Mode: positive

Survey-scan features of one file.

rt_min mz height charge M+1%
8.60 167.033 3.7e3 - -
8.61 429.240 8.0e3 1 24
8.61 121.028 4.8e3 - -
8.61 229.142 7.9e3 - -
8.62 638.604 3.2e3 - -
8.65 744.553 5.8e3 - -
8.66 766.541 4.2e3 - -
8.66 401.340 7.9e3 1 30
8.66 889.526 4.3e3 - -
8.66 820.524 3.7e3 1 47
8.67 782.851 5.0e3 - -
8.67 872.535 3.9e3 1 47
8.67 383.203 3.9e3 - -
8.67 504.361 4.9e3 - -
8.68 459.302 1.2e4 1 30
8.68 403.237 4.6e3 1 27
8.68 481.285 4.1e3 1 34
8.69 234.040 2.2e4 1 15
8.69 270.279 3.5e3 - -
8.70 229.142 7.3e3 - -
8.74 229.139 8.1e3 - -
8.76 247.167 3.3e3 - -
8.77 321.313 4.3e3 1 25
8.78 229.142 8.4e3 - -
8.80 550.628 7.6e3 1 38
8.80 472.366 3.1e3 - -
8.82 166.107 6.4e3 - -
8.84 220.023 5.9e3 - -
8.85 312.325 1.5e4 1 21
8.85 166.105 6.4e3 - -
8.86 788.556 3.4e3 1 45
8.86 229.142 8.1e3 - -
8.86 766.573 7.3e3 1 44
8.88 441.297 8.6e3 1 28
8.88 419.313 5.9e3 1 27
8.90 236.070 3.3e3 - -
8.90 383.206 3.2e3 - -
8.91 229.139 7.0e3 - -
8.94 806.564 1.6e4 1 40
8.96 755.537 3.5e3 - -
8.96 383.201 3.3e3 - -
8.97 520.509 2.2e4 1 32
8.97 560.500 1.3e4 1 34
9.00 284.296 1.4e4 - -
9.00 393.212 6.0e3 - -
9.00 310.311 6.0e3 1 28
9.00 167.993 4.2e3 - -
9.00 504.351 3.9e3 - -
9.00 264.269 3.6e3 - -
9.01 754.533 9.9e3 - -
9.02 732.553 1.9e4 1 39
9.02 226.157 3.7e3 - -
9.02 383.202 3.1e3 - -
9.16 270.279 4.1e3 - -
9.18 270.275 3.9e3 - -
9.22 236.070 3.4e3 - -
9.24 102.091 3.7e3 - -
9.25 236.073 3.5e3 - -
9.30 236.070 3.2e3 - -
9.38 220.023 5.0e3 - -
9.39 236.070 3.4e3 - -
9.46 220.026 5.1e3 - -
9.46 236.073 3.6e3 - -
9.47 429.370 1.4e4 1 29
9.50 284.296 1.7e4 - -
9.50 280.097 8.6e3 - -
9.50 141.000 6.9e3 - -
9.50 310.309 6.5e3 - -
9.50 167.995 6.1e3 - -
9.50 316.932 4.9e3 - -
9.54 809.577 3.0e3 - -
9.55 199.189 3.0e3 - -
9.59 166.102 5.5e3 - -
9.60 809.586 3.1e3 - -
9.63 236.070 4.1e3 - -
9.66 429.370 3.3e3 1 29
9.77 809.588 3.1e3 - -
9.81 236.070 4.0e3 - -
9.88 236.073 4.2e3 1 17
9.95 738.548 1.4e4 1 41
10.00 216.918 2.2e4 - -
10.00 209.203 1.7e4 - -
10.00 338.342 1.1e4 - -
10.00 167.993 7.0e3 - -
10.00 316.931 4.5e3 - -
10.00 133.064 3.3e3 - -
10.01 217.104 1.3e4 - -
10.01 236.073 5.2e3 1 17
10.01 229.139 1.1e4 - -
10.01 759.570 3.2e3 - -
10.01 577.415 3.1e3 - -
10.01 190.107 3.1e3 - -
10.03 220.026 5.2e3 - -
10.03 248.055 4.0e3 - -
10.03 406.264 3.6e3 - -
10.04 136.021 4.7e3 - -
10.05 494.316 4.5e3 - -
10.11 236.070 4.6e3 - -
10.13 722.553 7.2e3 1 45
10.14 149.081 5.1e3 - -
10.15 494.322 4.0e3 1 19
10.19 518.493 1.7e4 1 34
10.19 532.467 1.5e4 1 34
10.19 492.476 1.3e4 1 32
10.21 810.598 4.8e3 - -
10.21 162.102 3.9e3 - -
10.23 229.139 9.8e3 - -
10.23 532.384 9.3e3 - -
10.23 230.141 3.0e3 - -
10.24 220.023 5.9e3 1 16
10.29 236.073 4.8e3 - -
10.33 139.987 2.3e4 - -
10.33 141.958 8.2e3 - -
10.33 184.984 7.3e3 - -
10.33 182.985 5.2e3 - -
10.33 90.506 3.9e3 - -
10.33 128.951 3.5e3 - -
10.33 140.997 3.8e3 - -
10.37 236.073 5.3e3 - -
10.38 248.055 3.6e3 - -
10.44 247.167 3.8e3 - -
10.45 125.084 2.2e4 - -
10.45 110.071 5.7e3 - -
10.47 220.023 5.4e3 - -
10.49 137.107 4.2e3 - -
10.49 164.118 4.0e3 - -
10.49 167.153 3.6e3 - -
10.49 152.118 3.4e3 - -
10.50 123.091 1.3e4 - -
10.50 138.102 9.1e3 - -
10.50 109.075 6.0e3 - -
10.50 216.919 2.1e4 - -
10.50 312.328 9.3e3 - -
10.50 338.342 8.7e3 1 22
10.50 310.312 7.8e3 - -
10.50 393.212 6.7e3 - -
10.50 167.993 4.3e3 - -
10.51 111.091 1.4e4 1 7
10.51 150.102 6.9e3 - -
10.51 274.276 4.3e3 - -
10.51 199.187 3.5e3 - -
10.51 166.107 1.0e4 - -
10.52 100.112 4.4e3 - -
10.52 97.075 5.1e3 - -
10.56 724.568 1.8e4 - -
10.57 642.581 3.9e3 - -
10.58 663.493 1.9e4 1 38
10.58 881.751 1.8e4 1 47
10.58 361.234 1.3e4 - -
10.58 437.192 1.2e4 1 27
10.58 907.769 1.1e4 1 45
10.58 879.738 9.8e3 1 56
10.58 359.241 7.8e3 - -
10.58 326.875 6.4e3 - -
10.58 301.075 5.4e3 - -
10.58 229.139 5.1e3 - -
10.58 614.549 4.7e3 - -
10.58 441.297 4.7e3 - -
10.58 534.485 4.5e3 - -
10.58 905.752 4.4e3 1 59
10.58 853.720 4.3e3 - -
10.58 588.532 4.2e3 - -
10.58 447.902 4.1e3 - -
10.58 611.464 3.2e3 - -
10.58 693.541 3.1e3 - -
10.58 561.412 3.0e3 - -
10.59 362.925 2.6e4 - -
10.59 669.418 2.5e4 1 29
10.59 147.103 2.2e4 - -
10.59 165.113 1.6e4 - -
10.59 713.441 1.2e4 1 31
10.59 148.086 8.0e3 - -
10.59 121.966 7.8e3 - -
10.59 254.141 5.8e3 - -
10.59 425.214 3.8e3 - -
10.59 207.124 3.3e3 - -
10.59 605.437 3.1e3 - -
10.59 723.495 2.3e4 - -
10.59 634.876 1.5e4 - -
10.59 802.522 1.1e4 1 44
10.59 576.412 9.4e3 - -
10.59 620.434 7.7e3 - -
10.59 189.113 5.9e3 - -
10.59 708.496 4.0e3 - -
10.59 206.138 4.0e3 - -
10.60 261.130 2.1e4 - -
10.60 305.156 2.1e4 - -
10.60 309.088 1.9e4 - -
10.60 721.476 1.8e4 - -
10.60 393.210 1.6e4 - -
10.60 291.887 1.5e4 - -
10.60 437.234 1.4e4 - -
10.60 860.604 1.4e4 - -
10.60 896.545 1.3e4 - -
10.60 856.575 1.0e4 - -
10.60 709.583 8.3e3 - -
10.60 854.564 4.3e3 - -
10.60 728.526 2.5e4 1 39
10.60 842.520 2.1e4 1 58
10.60 870.550 1.9e4 - -
10.60 784.867 1.7e4 - -
10.60 453.784 1.6e4 - -
10.60 492.814 1.6e4 - -
10.60 738.531 9.6e3 - -
10.60 328.897 8.5e3 - -
10.60 544.338 6.9e3 - -
10.60 216.950 6.1e3 - -
10.61 464.747 2.5e4 - -
10.61 720.555 2.4e4 - -
10.61 386.762 2.3e4 2 35
10.61 321.210 2.3e4 - -
10.61 410.761 2.1e4 2 40
10.61 463.741 2.0e4 2 49
10.61 751.048 2.0e4 - -
10.61 381.742 2.0e4 2 52
10.61 763.608 2.0e4 - -
10.61 392.283 2.0e4 - -
10.61 426.318 1.9e4 2 51
10.61 689.557 1.8e4 - -
10.61 198.939 1.8e4 - -
10.61 797.628 1.8e4 - -
10.61 362.235 1.7e4 - -
10.61 776.554 1.6e4 - -
10.61 404.787 1.6e4 2 57
10.61 716.521 1.5e4 - -
10.61 793.065 1.5e4 - -
10.61 764.056 1.5e4 1 51
10.61 477.757 1.5e4 - -
10.61 748.525 1.4e4 - -
10.61 700.525 1.4e4 - -
10.61 257.939 1.4e4 - -
10.61 838.628 1.4e4 1 34
10.61 777.554 1.4e4 - -
10.61 490.815 1.3e4 - -
10.61 395.758 1.3e4 - -
10.61 416.785 1.3e4 - -
10.61 594.485 1.3e4 - -
10.61 750.042 1.2e4 - -
10.61 805.063 1.2e4 - -
10.61 753.545 1.2e4 - -
10.61 364.257 1.1e4 - -
10.61 378.762 1.1e4 - -
10.61 820.619 1.1e4 - -
10.61 461.805 1.1e4 - -
10.61 361.273 1.0e4 - -
10.61 730.584 1.0e4 1 69
10.61 766.039 9.9e3 - -
10.61 868.533 9.8e3 - -
10.61 772.064 9.5e3 - -
10.61 476.747 9.3e3 - -
10.61 791.051 9.2e3 - -
10.61 804.056 8.8e3 - -
10.61 736.589 8.7e3 - -
10.61 717.589 8.6e3 - -
10.61 423.766 8.5e3 - -
10.61 391.272 7.9e3 - -
10.61 806.088 7.8e3 - -
10.61 339.219 7.6e3 - -
10.61 503.333 6.7e3 - -
10.61 360.220 6.7e3 - -
10.61 382.750 6.6e3 - -
10.61 599.501 6.2e3 - -
10.61 456.756 6.1e3 - -
10.61 450.732 6.0e3 - -
10.61 385.276 5.8e3 - -
10.61 199.948 5.7e3 - -
10.61 512.824 5.5e3 - -
10.61 445.823 5.2e3 - -
10.61 492.342 4.2e3 - -
10.61 609.521 3.5e3 - -
10.61 603.532 1.7e4 1 33
10.61 143.980 1.7e4 - -
10.61 820.489 1.6e4 - -
10.61 627.536 1.6e4 - -
10.61 575.501 1.5e4 1 52
10.61 242.913 1.5e4 - -
10.61 601.518 1.4e4 1 34
10.61 394.750 1.3e4 2 48
10.61 331.842 1.1e4 - -
10.61 926.483 9.3e3 - -
10.61 721.583 8.5e3 - -
10.61 306.893 8.0e3 - -
10.61 383.787 7.2e3 - -
10.61 701.538 7.2e3 - -
10.61 625.517 6.8e3 - -
10.61 484.731 6.6e3 2 57
10.61 343.785 6.5e3 - -
10.61 437.784 6.4e3 - -
10.61 583.510 6.0e3 - -
10.61 421.726 5.8e3 - -
10.61 369.742 5.4e3 - -
10.61 497.738 5.2e3 - -
10.61 429.852 5.1e3 - -
10.61 349.818 5.0e3 - -
10.61 489.755 4.7e3 - -
10.61 549.485 4.6e3 - -
10.61 537.714 4.3e3 - -
10.61 401.873 4.2e3 - -
10.61 486.742 4.2e3 - -
10.61 262.859 4.0e3 - -
10.61 498.742 3.7e3 - -
10.61 432.281 3.3e3 - -
10.62 100.957 2.2e4 - -
10.62 379.251 1.6e4 2 69
10.62 472.732 1.4e4 - -
10.62 299.889 1.3e4 - -
10.62 577.517 1.1e4 - -
10.62 485.742 9.4e3 2 45
10.62 378.208 7.8e3 - -
10.62 472.226 7.1e3 - -
10.62 265.900 6.8e3 - -
10.62 886.519 4.3e3 - -
10.62 388.259 3.9e3 - -
10.62 247.894 2.5e4 - -
10.62 124.956 2.3e4 - -
10.62 406.749 2.0e4 2 63
10.62 420.763 1.6e4 - -
10.62 335.166 1.6e4 - -
10.62 167.985 1.0e4 - -
10.62 466.219 6.6e3 - -
10.62 434.305 6.4e3 - -
10.62 480.225 5.9e3 - -
10.62 479.227 5.0e3 - -
10.62 389.722 4.5e3 - -
10.62 467.716 4.3e3 - -
10.62 494.233 4.0e3 - -
10.62 481.724 3.8e3 - -
10.62 193.932 3.2e3 - -
10.63 303.884 1.7e4 - -
10.63 419.756 8.6e3 2 75
10.63 135.992 8.6e3 - -
10.63 480.722 7.9e3 2 81
10.63 432.763 7.7e3 - -
10.63 466.717 6.5e3 - -
10.63 951.422 6.4e3 - -
10.63 479.722 5.7e3 - -
10.63 963.456 3.8e3 - -
10.63 493.739 3.8e3 - -
10.63 179.986 3.3e3 - -
10.63 981.447 3.3e3 - -
10.63 861.512 3.2e3 - -
10.63 241.884 2.5e4 - -
10.63 288.920 1.3e4 - -
10.63 953.428 1.0e4 - -
10.63 285.892 8.4e3 - -
10.63 943.399 7.6e3 - -
10.63 163.098 7.3e3 - -
10.63 254.915 7.3e3 - -
10.63 225.911 7.0e3 - -
10.63 263.888 6.0e3 - -
10.63 979.442 5.0e3 - -
10.63 296.860 5.0e3 - -
10.63 184.985 4.4e3 - -
10.63 94.965 4.3e3 - -
10.63 327.201 4.2e3 - -
10.63 104.958 3.6e3 - -
10.64 277.860 2.6e4 - -
10.64 90.507 2.5e4 - -
10.64 142.976 2.1e4 - -
10.64 122.963 1.2e4 - -
10.64 279.859 9.9e3 - -
10.64 278.894 9.7e3 - -
10.64 155.975 9.4e3 - -
10.64 108.961 7.8e3 - -
10.64 99.513 7.6e3 - -
10.64 165.113 7.1e3 - -
10.64 295.868 6.1e3 - -
10.64 213.888 4.5e3 - -
10.64 245.914 4.4e3 - -
10.64 150.996 4.1e3 - -
10.64 201.975 3.9e3 - -
10.64 238.943 3.2e3 - -
10.64 275.888 2.2e4 - -
10.64 126.957 1.7e4 - -
10.64 247.167 1.6e4 - -
10.64 133.927 1.4e4 - -
10.64 149.956 9.7e3 - -
10.64 184.001 8.3e3 - -
10.64 125.082 8.2e3 - -
10.64 186.956 7.4e3 - -
10.64 173.957 5.2e3 - -
10.64 195.993 4.9e3 - -
10.64 223.987 4.6e3 - -
10.64 378.815 4.3e3 - -
10.64 117.959 4.1e3 - -
10.64 204.968 3.2e3 - -
10.65 129.952 1.2e4 - -
10.65 285.895 9.9e3 - -
10.65 91.505 8.6e3 - -
10.65 294.862 7.6e3 - -
10.65 156.986 6.6e3 - -
10.65 304.890 5.0e3 - -
10.65 147.970 4.9e3 - -
10.65 359.818 4.9e3 - -
10.65 170.979 4.6e3 - -
10.65 282.917 3.2e3 - -
10.65 293.855 3.0e3 - -
10.66 127.967 1.3e4 - -
10.66 136.463 9.4e3 - -
10.66 149.081 4.1e3 - -
